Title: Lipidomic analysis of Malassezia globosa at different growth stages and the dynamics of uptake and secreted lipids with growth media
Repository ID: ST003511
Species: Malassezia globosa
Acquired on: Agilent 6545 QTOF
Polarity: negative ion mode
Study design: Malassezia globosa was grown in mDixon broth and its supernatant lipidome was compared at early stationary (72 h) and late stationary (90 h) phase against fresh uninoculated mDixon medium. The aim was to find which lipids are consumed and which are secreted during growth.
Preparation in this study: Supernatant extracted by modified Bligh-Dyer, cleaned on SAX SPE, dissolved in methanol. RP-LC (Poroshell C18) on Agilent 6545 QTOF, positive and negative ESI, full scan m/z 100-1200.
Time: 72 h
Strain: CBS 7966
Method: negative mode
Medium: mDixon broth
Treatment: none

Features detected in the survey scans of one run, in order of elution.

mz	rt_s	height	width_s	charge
461.330	1056	1.3e3	9	-
116.026	1056	9.9e2	12	-
1404.316	1056	1.5e3	4	-
200.060	1056	1.1e3	2	-
248.960	1056	9.4e2	3	-
224.030	1056	1.4e3	4	-
1416.334	1056	1.1e3	4	-
1406.320	1056	1.0e3	5	-
1408.322	1056	9.9e2	5	-
1341.320	1057	1.3e3	4	-
1322.330	1057	2.0e3	3	1
1433.329	1057	1.7e3	5	1
297.048	1057	1.1e3	6	-
1313.300	1057	1.1e3	4	-
1362.322	1057	1.1e3	4	1
1403.317	1057	9.6e2	5	-
1476.318	1057	9.3e2	6	-
1395.320	1057	1.6e3	3	1
1338.320	1057	1.3e3	4	1
1405.320	1057	1.2e3	4	-
1432.330	1057	1.1e3	4	-
1352.324	1057	9.8e2	4	-
1417.332	1058	1.7e3	4	1
241.058	1058	1.4e3	4	-
148.008	1058	1.2e3	3	-
247.024	1058	1.2e3	22	-
1407.323	1058	9.8e2	5	-
1346.328	1058	1.0e3	5	-
1321.329	1058	1.4e3	5	-
139.007	1059	1.7e3	2	-
177.016	1059	9.2e2	7	-
473.312	1060	1.7e3	14	-
637.591	1060	9.9e2	5	-
109.041	1060	9.7e2	7	-
246.026	1060	9.6e2	11	-
429.286	1060	9.4e2	4	-
160.009	1061	9.4e2	2	-
1098.203	1061	2.1e3	5	1
938.112	1061	1.2e3	5	1
1097.203	1061	1.9e3	5	-
725.643	1061	9.6e2	7	-
1029.161	1062	1.5e3	6	-
119.025	1062	9.5e2	11	-
1101.200	1063	1.0e3	6	-
1271.257	1063	1.7e3	6	-
1272.256	1064	1.5e3	6	-
1175.780	1064	1.3e3	20	-
1274.257	1064	1.0e3	5	-
204.996	1064	1.0e3	4	-
415.321	1065	1.5e3	53	-
262.038	1065	1.0e3	4	-
128.998	1065	1.6e3	5	-
1273.256	1065	1.5e3	5	-
173.007	1065	1.1e3	6	-
713.623	1065	1.0e3	10	-
186.007	1066	2.1e3	4	-
160.008	1066	9.3e2	4	-
248.971	1066	1.6e3	6	-
232.013	1066	1.5e3	10	-
312.173	1066	1.3e3	5	-
429.285	1067	9.2e2	7	-
1175.179	1067	1.0e3	13	-
875.147	1068	1.4e3	10	1
1087.131	1068	1.8e3	6	1
965.197	1068	9.7e2	4	-
218.032	1068	1.6e3	5	-
218.053	1069	9.8e2	2	-
501.325	1069	9.5e2	16	-
186.957	1070	9.8e2	19	-
381.233	1070	1.0e3	14	-
1176.181	1070	1.2e3	11	-
938.112	1072	1.1e3	7	-
1349.305	1072	1.1e3	2	-
1372.314	1072	9.3e2	5	-
1235.314	1072	2.2e3	4	1
1346.312	1072	2.0e3	5	1
1287.304	1073	1.8e3	5	1
1328.319	1073	1.8e3	4	-
1274.309	1073	1.4e3	5	-
104.001	1073	1.3e3	6	-
1230.315	1073	1.2e3	4	-
1261.312	1073	1.3e3	5	1
1293.307	1073	9.2e2	4	1
340.204	1073	9.2e2	20	-
1249.307	1073	9.2e2	5	1
1275.308	1073	2.3e3	4	1
1097.203	1073	2.0e3	6	-
1345.312	1073	1.7e3	5	-
935.114	1073	1.7e3	9	-
1373.316	1073	1.6e3	5	1
1315.308	1073	1.3e3	5	1
1292.307	1073	1.2e3	5	1
1273.312	1073	1.1e3	6	-
1098.203	1074	2.3e3	5	1
936.114	1074	1.8e3	7	1
163.004	1074	1.3e3	6	-
1299.308	1074	1.1e3	6	-
1248.302	1074	1.0e3	5	-
490.310	1075	9.4e2	5	-
1271.257	1076	1.9e3	6	1
1158.261	1076	1.1e3	5	1
1294.153	1076	9.3e2	19	-
297.048	1077	1.3e3	3	-
805.985	1077	1.2e3	4	-
149.004	1077	1.4e3	3	-
1157.260	1077	9.8e2	6	-
232.013	1080	1.3e3	8	-
234.027	1080	1.3e3	8	-
413.309	1080	9.4e2	4	-
182.988	1080	9.1e2	9	-
265.149	1080	1.3e3	6	-
220.027	1081	9.3e2	14	-
148.008	1081	9.3e2	14	-
219.029	1082	1.1e3	37	-
162.007	1082	1.1e3	3	-
513.329	1082	1.4e3	8	-
142.925	1082	1.3e3	6	-
201.022	1083	1.2e3	5	-
177.002	1083	1.1e3	13	-
665.553	1083	1.1e3	6	1
221.025	1083	1.1e3	2	-
217.034	1083	1.0e3	2	-
191.016	1084	2.0e3	6	-
175.022	1084	1.3e3	6	-
174.024	1084	9.6e2	19	-
461.330	1085	1.2e3	7	-
248.025	1085	1.0e3	8	-
247.023	1085	9.6e2	7	-
172.830	1085	1.0e3	15	-
136.862	1085	9.3e2	3	-
335.013	1085	1.3e3	21	-
490.318	1086	1.2e3	34	-
246.026	1086	1.1e3	15	-
500.310	1086	9.6e2	13	-
312.173	1087	9.8e2	18	-
175.873	1087	1.3e3	8	-
783.546	1087	1.2e3	6	-
1029.163	1087	1.1e3	6	1
102.005	1088	1.0e3	3	-
754.536	1088	2.2e3	7	-
1055.047	1088	1.2e3	6	1
233.030	1088	9.7e2	8	-
472.314	1089	1.3e3	3	-
474.313	1089	9.9e2	10	-
161.005	1089	9.8e2	2	-
684.548	1089	1.2e3	5	-
1352.118	1089	1.0e3	11	1
1057.046	1090	1.2e3	20	-
170.833	1090	9.5e2	6	-
193.011	1091	1.0e3	10	-
460.315	1092	2.0e3	12	-
418.326	1093	1.3e3	3	-
461.329	1093	1.2e3	4	-
145.897	1093	9.2e2	6	-
502.320	1095	1.2e3	2	-
129.004	1095	1.1e3	3	-
233.029	1095	1.1e3	6	-
1175.784	1095	9.2e2	4	-
877.144	1095	1.1e3	10	1
530.321	1096	2.1e3	34	-
168.836	1096	1.0e3	7	-
1012.877	1097	2.3e3	6	-
247.024	1097	9.1e2	10	-
875.147	1097	1.5e3	8	1
219.049	1097	1.4e3	23	-
247.062	1097	1.3e3	2	-
105.017	1098	1.3e3	2	-
206.014	1098	1.2e3	9	-
174.025	1098	1.0e3	6	-
162.007	1098	9.3e2	11	-
413.308	1099	9.5e2	4	-
142.925	1099	1.1e3	6	-
429.304	1100	2.0e3	6	-
503.323	1100	1.1e3	7	-
532.320	1100	1.2e3	28	-
249.021	1100	1.1e3	19	-
501.328	1100	1.0e3	4	-
458.317	1101	1.1e3	7	-
160.008	1102	9.4e2	3	-
173.010	1103	9.4e2	3	-
501.307	1103	1.3e3	9	-
170.833	1103	1.1e3	7	-
1026.165	1104	2.2e3	5	-
490.310	1105	9.6e2	4	-
1025.163	1105	2.2e3	5	-
132.867	1105	1.3e3	11	-
129.000	1106	1.1e3	5	-
1282.099	1106	1.1e3	20	-
560.332	1106	1.0e3	4	-
335.013	1106	9.8e2	9	-
1210.293	1106	9.5e2	7	-
1478.337	1107	1.0e3	5	1
1522.346	1107	9.6e2	6	1
241.058	1107	2.3e3	4	-
113.003	1107	2.3e3	2	-
1395.350	1107	1.6e3	5	-
1055.046	1107	1.5e3	3	-
248.024	1107	1.1e3	4	-
224.029	1108	2.1e3	5	-
225.026	1108	1.5e3	3	-
1375.340	1108	1.1e3	5	1
833.689	1108	1.0e3	6	-
219.027	1108	9.6e2	3	-
1441.337	1108	9.5e2	4	1
1483.347	1108	9.2e2	4	1
1211.290	1108	2.2e3	6	1
1222.133	1108	2.1e3	6	-
1491.352	1108	1.3e3	5	1
1412.338	1108	1.2e3	5	-
1477.336	1108	1.2e3	5	-
297.048	1108	1.2e3	7	-
1420.347	1108	1.2e3	5	-
461.331	1108	1.2e3	8	1
1396.351	1108	2.0e3	4	1
315.077	1108	1.2e3	6	-
150.010	1108	1.0e3	3	-
490.320	1108	9.4e2	14	-
1141.303	1109	9.3e2	4	1
314.080	1109	2.2e3	5	-
167.038	1109	1.4e3	5	-
1413.338	1109	1.3e3	5	1
1496.346	1109	1.1e3	5	-
1370.173	1110	9.4e2	7	-
105.017	1111	9.5e2	14	-
1249.218	1111	1.1e3	19	-
529.322	1112	1.2e3	24	-
1313.209	1112	1.2e3	4	-
233.029	1112	9.4e2	5	-
189.022	1112	9.2e2	4	-
200.059	1113	9.5e2	5	-
1250.218	1113	9.3e2	12	-
1248.220	1113	1.2e3	12	-
1312.212	1113	1.0e3	5	-
461.329	1114	1.8e3	4	-
175.874	1114	1.5e3	5	-
1086.134	1114	1.2e3	5	-
1162.166	1114	1.6e3	10	-
249.021	1114	1.2e3	2	-
876.148	1114	1.0e3	3	-
443.320	1115	1.1e3	16	-
154.985	1115	1.0e3	5	-
1247.218	1116	1.0e3	16	-
201.023	1116	1.4e3	4	-
557.370	1116	1.2e3	2	-
474.312	1117	1.1e3	9	-
186.957	1117	1.0e3	5	-
172.830	1117	1.3e3	1	-
461.331	1117	1.0e3	2	-
112.007	1117	1.3e3	7	-
326.189	1117	1.0e3	3	-
1345.274	1118	9.8e2	10	-
163.003	1118	1.2e3	8	-
1347.272	1118	1.1e3	10	-
312.173	1118	1.0e3	7	-
156.013	1118	1.5e3	2	-
218.053	1118	9.1e2	9	-
116.929	1119	1.4e3	6	-
247.025	1119	9.2e2	8	-
478.322	1119	1.0e3	3	-
1372.183	1119	9.2e2	6	-
248.971	1119	1.2e3	34	-
490.313	1119	1.1e3	13	-
207.011	1120	1.3e3	13	-
1223.132	1121	1.3e3	9	-
257.937	1121	1.3e3	9	-
182.988	1121	1.2e3	4	-
248.025	1121	1.0e3	8	-
556.371	1121	1.0e3	3	-
503.323	1121	1.0e3	7	-
249.020	1121	9.2e2	4	-
428.307	1122	1.1e3	24	-
1085.130	1122	1.1e3	6	-
517.322	1122	1.7e3	27	-
957.967	1122	9.5e2	4	-
156.014	1123	1.2e3	4	-
461.332	1123	1.1e3	5	-
1250.217	1123	9.2e2	5	-
1163.165	1123	9.5e2	4	-
955.972	1124	1.8e3	3	-
172.831	1124	1.2e3	4	-
1100.201	1124	1.6e3	5	-
935.113	1124	1.2e3	6	-
1026.163	1124	1.1e3	4	-
1097.203	1125	2.3e3	4	1
1027.869	1125	1.1e3	18	-
937.110	1125	1.1e3	7	1
312.173	1125	9.3e2	2	-
936.115	1125	9.7e2	8	-
1027.161	1125	9.6e2	7	1
128.002	1126	1.3e3	6	-
1025.164	1126	1.0e3	4	-
1101.202	1126	9.5e2	5	1
186.007	1126	1.7e3	6	-
147.009	1127	1.8e3	2	-
1393.323	1127	1.1e3	6	1
1390.326	1127	1.1e3	5	-
1310.334	1127	1.1e3	6	-
501.308	1127	9.3e2	14	-
231.014	1127	9.7e2	4	-
1403.338	1127	2.3e3	4	1
1419.333	1127	1.8e3	5	1
857.725	1127	1.2e3	4	-
1450.332	1127	1.0e3	5	1
1333.326	1127	1.0e3	4	1
1349.327	1128	2.0e3	5	1
1348.325	1128	1.2e3	5	-
1389.327	1128	1.2e3	4	-
204.996	1128	9.4e2	3	-
1335.331	1128	1.3e3	4	1
1391.327	1128	1.2e3	5	1
1402.337	1128	1.2e3	3	-
1373.326	1128	1.1e3	4	-
1447.329	1128	1.1e3	5	1
1418.338	1128	1.1e3	4	-
1309.334	1128	1.6e3	4	-
543.318	1129	1.3e3	5	-
105.018	1129	1.1e3	5	-
232.013	1129	1.2e3	11	-
1175.779	1129	1.1e3	13	-
713.622	1131	1.0e3	12	1
1232.279	1132	1.6e3	4	1
1344.276	1132	1.1e3	5	-
1231.282	1132	1.3e3	5	-
1292.155	1132	9.4e2	17	-
446.321	1132	9.3e2	2	-
297.048	1133	1.6e3	5	1
128.002	1133	1.0e3	3	-
219.028	1133	1.5e3	2	-
247.023	1133	9.3e2	5	-
248.025	1134	1.2e3	9	-
1293.154	1134	1.1e3	7	-
825.630	1134	9.5e2	16	-
147.064	1135	9.5e2	2	-
128.998	1136	1.5e3	7	-
297.154	1137	9.3e2	27	-
129.021	1137	1.5e3	5	-
162.008	1137	9.9e2	5	-
104.001	1138	1.0e3	19	-
149.005	1139	1.3e3	4	-
340.204	1139	9.7e2	13	-
218.031	1139	1.4e3	5	-
418.326	1139	9.7e2	10	-
102.005	1140	9.9e2	4	-
1249.231	1141	9.2e2	2	-
335.013	1141	1.2e3	9	-
233.029	1141	1.1e3	4	-
118.997	1142	1.3e3	16	-
174.024	1142	1.0e3	6	-
219.049	1142	1.6e3	2	-
1057.046	1142	1.9e3	5	1
133.010	1143	2.3e3	7	-
174.007	1143	2.0e3	12	-
207.010	1143	1.2e3	15	-
217.013	1143	1.0e3	3	-
1059.044	1143	9.1e2	5	1
1056.047	1144	2.2e3	6	-
142.925	1144	1.0e3	30	-
312.173	1144	1.0e3	14	-
1055.047	1144	1.9e3	7	-
1291.152	1144	1.0e3	6	1
513.329	1145	1.3e3	43	-
1400.235	1146	1.2e3	26	-
162.007	1146	1.1e3	4	-
146.012	1146	1.6e3	9	-
532.321	1146	1.1e3	3	-
529.322	1146	9.1e2	5	-
248.972	1147	1.1e3	25	-
461.329	1147	1.2e3	16	-
191.016	1147	1.5e3	7	-
128.999	1148	1.1e3	7	-
1399.235	1148	1.6e3	12	-
1402.231	1148	9.6e2	4	-
559.329	1149	1.2e3	3	-
1559.124	1149	1.2e3	24	-
249.021	1149	1.1e3	10	-
326.189	1149	1.4e3	24	-
116.929	1150	2.2e3	4	-
175.874	1150	9.6e2	7	-
186.956	1151	1.2e3	4	-
219.049	1151	1.5e3	4	-
1311.128	1151	1.3e3	6	1
1401.234	1151	9.6e2	39	-
1560.126	1152	1.6e3	33	1
460.315	1152	1.7e3	10	-
474.310	1152	1.1e3	2	-
1247.219	1152	2.2e3	9	-
1397.235	1152	1.3e3	8	1
224.029	1153	2.0e3	4	-
1310.126	1153	1.2e3	8	-
1027.162	1153	1.1e3	11	-
1555.358	1153	1.1e3	2	1
1487.356	1153	1.0e3	6	-
1500.360	1153	1.0e3	5	-
1449.358	1153	1.0e3	5	-
1489.359	1153	1.0e3	5	-
1570.364	1153	9.2e2	5	-
871.179	1153	9.3e2	5	2
1470.368	1154	2.3e3	4	1
516.324	1154	2.2e3	38	-
1495.366	1154	2.2e3	4	1
